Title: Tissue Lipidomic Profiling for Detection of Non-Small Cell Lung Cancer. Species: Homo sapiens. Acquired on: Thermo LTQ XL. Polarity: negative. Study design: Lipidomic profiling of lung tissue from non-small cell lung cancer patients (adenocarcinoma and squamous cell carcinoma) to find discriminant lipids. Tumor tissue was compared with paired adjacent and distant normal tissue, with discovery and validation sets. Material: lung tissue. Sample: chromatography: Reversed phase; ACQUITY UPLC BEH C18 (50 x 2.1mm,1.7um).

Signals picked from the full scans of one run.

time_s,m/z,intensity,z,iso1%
66,638.366,9.8e5,1,40
67,769.413,6.7e5,1,45
67,691.399,5.8e5,1,37
68,452.277,9.7e6,1,23
69,478.293,1.0e7,1,26
69,506.287,8.7e5,-,-
70,634.372,1.0e6,1,43
70,550.314,6.2e5,1,28
71,524.334,9.4e5,1,30
73,489.276,4.4e6,1,32
73,321.210,1.2e6,1,18
74,481.352,1.9e6,1,36
74,407.256,6.6e5,1,26
75,599.319,2.8e7,1,33
75,524.298,9.9e6,1,29
75,133.013,7.6e6,-,-
75,390.267,2.6e6,1,26
75,401.245,2.3e6,1,23
75,339.199,1.6e6,1,24
75,409.271,1.5e6,1,25
75,697.355,1.4e6,1,42
75,375.230,1.3e6,1,21
75,526.350,1.2e6,1,39
75,265.147,1.0e6,-,-
75,297.243,9.6e5,1,22
75,626.346,6.5e5,1,49
75,663.387,6.1e5,-,-
75,325.184,5.8e5,1,25
76,436.282,1.9e7,1,23
76,534.319,2.6e6,1,33
76,124.998,2.2e6,-,-
76,365.236,7.8e5,-,-
76,133.998,7.3e5,-,-
76,459.293,6.9e5,1,36
76,554.345,6.6e5,1,41
76,666.376,6.3e5,1,39
77,584.335,7.6e5,-,-
77,640.361,7.6e5,1,36
77,552.366,6.0e5,1,34
78,511.303,2.7e7,1,28
78,462.298,5.2e6,-,-
78,438.299,1.0e6,1,25
78,466.293,8.3e5,1,25
88,425.326,4.8e6,1,30
89,568.361,1.5e7,1,27
89,271.227,3.8e6,1,16
89,327.232,2.4e6,1,20
89,576.330,2.0e6,1,28
89,585.340,1.1e6,-,-
89,594.340,7.8e5,1,36
89,305.259,7.6e5,-,-
89,584.334,7.4e5,-,-
89,799.477,7.4e5,-,-
89,459.293,6.7e5,-,-
89,702.397,6.3e5,-,-
89,648.387,6.1e5,1,38
90,419.256,2.2e7,1,24
90,303.232,1.4e7,1,24
90,451.282,1.1e7,1,18
90,560.334,3.2e6,1,31
90,562.350,2.9e6,1,31
90,600.366,2.4e6,1,37
90,534.319,2.4e6,1,29
90,297.243,2.3e6,1,22
90,604.361,2.2e6,1,36
90,612.366,2.2e6,1,40
90,369.300,2.2e6,1,19
90,588.366,1.9e6,1,45
90,602.346,1.7e6,1,40
90,586.350,1.7e6,1,37
90,594.376,1.6e6,1,33
90,265.147,1.5e6,-,-
90,463.301,1.4e6,-,-
90,580.362,1.2e6,1,30
90,622.372,1.2e6,1,41
90,834.477,1.2e6,-,-
90,339.199,1.1e6,-,-
90,349.241,1.1e6,-,-
90,801.489,9.7e5,-,-
90,798.455,9.3e5,-,-
90,401.245,9.0e5,1,23
90,640.361,8.0e5,1,50
90,283.263,7.6e5,-,-
90,321.210,7.2e5,-,-
90,652.359,6.6e5,1,35
90,710.402,6.3e5,1,50
90,437.267,6.2e5,-,-
90,670.405,6.2e5,-,-
90,876.487,6.1e5,1,44
90,652.383,5.9e5,-,-
91,450.298,7.3e6,1,22
91,133.013,6.8e6,1,5
91,844.497,3.4e6,-,-
91,818.481,2.9e6,-,-
91,842.481,2.6e6,-,-
91,636.388,2.5e6,1,35
91,146.044,1.8e6,-,-
91,620.392,1.6e6,1,41
91,606.377,1.2e6,1,37
91,500.277,1.2e6,1,30
91,858.476,1.1e6,-,-
91,616.361,1.0e6,1,42
91,650.403,1.0e6,1,34
91,195.050,9.7e5,-,-
91,590.346,9.6e5,1,41
91,548.335,9.5e5,1,33
91,154.061,8.4e5,-,-
91,642.378,7.8e5,-,-
91,840.466,7.7e5,-,-
91,666.375,7.6e5,1,55
91,128.034,7.4e5,-,-
91,311.168,6.3e5,-,-
91,576.365,5.9e5,-,-
92,597.365,9.3e6,1,41
92,112.984,5.5e6,-,-
92,124.998,3.6e6,-,-
92,293.175,2.3e6,1,20
92,816.466,2.0e6,-,-
92,132.029,1.9e6,-,-
92,860.492,1.4e6,-,-
92,118.003,1.3e6,-,-
92,124.006,1.1e6,-,-
92,634.372,1.0e6,-,-
92,670.371,1.0e6,1,34
92,135.028,1.0e6,-,-
92,815.471,9.2e5,-,-
92,115.002,8.9e5,-,-
92,145.998,8.7e5,-,-
92,870.513,8.6e5,1,42
92,622.408,7.8e5,1,29
92,231.931,7.2e5,-,-
92,688.382,6.7e5,-,-
92,850.485,6.1e5,-,-
92,833.481,5.9e5,-,-
92,730.429,5.8e5,1,54
93,827.489,1.6e6,-,-
93,630.376,1.0e6,-,-
93,133.998,9.1e5,-,-
93,672.387,9.0e5,-,-
93,463.342,7.3e5,1,37
93,868.498,6.8e5,1,60
93,126.903,6.6e5,-,-
95,480.309,1.5e8,1,25
95,329.248,8.5e5,-,-
95,564.330,8.1e5,-,-
95,772.476,7.8e5,-,-
95,632.392,7.5e5,-,-
95,602.382,6.7e5,-,-
95,660.387,6.5e5,1,44
95,532.340,6.4e5,-,-
95,682.407,6.4e5,-,-
96,511.363,5.8e6,1,32
96,578.345,5.6e6,1,27
96,626.382,3.3e6,1,39
96,610.350,2.9e6,1,36
96,784.475,2.5e6,1,38
96,506.324,2.3e6,1,26
96,808.475,1.6e6,1,53
96,313.238,1.5e6,-,-
96,843.485,1.3e6,-,-
96,285.243,1.3e6,1,22
96,817.485,1.1e6,-,-
96,841.487,1.0e6,-,-
96,852.503,9.4e5,-,-
96,342.246,9.1e5,-,-
96,684.387,8.7e5,1,42
96,676.419,8.4e5,1,29
96,590.382,7.8e5,1,37
96,861.495,7.6e5,-,-
96,686.402,7.5e5,1,36
96,836.506,7.4e5,-,-
96,859.493,6.9e5,-,-
96,678.433,6.8e5,-,-
96,700.417,6.7e5,-,-
97,826.486,3.5e6,-,-
97,828.501,2.6e6,1,46
97,810.491,2.6e6,1,46
97,812.506,1.7e6,1,47
97,824.471,1.6e6,1,36
97,407.316,1.5e6,1,27
97,845.499,1.5e6,-,-
97,782.460,1.5e6,-,-
97,628.361,1.5e6,1,36
97,618.377,1.3e6,1,40
97,279.232,1.2e6,-,-
97,614.383,1.1e6,1,35
97,325.183,1.0e6,1,17
97,654.377,9.6e5,-,-
97,644.392,7.4e5,1,52
97,667.532,7.3e5,1,44
97,662.403,6.9e5,1,35
97,242.175,5.9e5,-,-
98,800.471,3.9e6,1,44
98,802.487,3.1e6,-,-
98,786.491,1.8e6,1,48
98,636.365,1.3e6,1,44
98,668.392,1.1e6,1,43
98,652.398,1.0e6,1,34
98,656.391,7.6e5,1,48
98,421.332,6.6e5,-,-
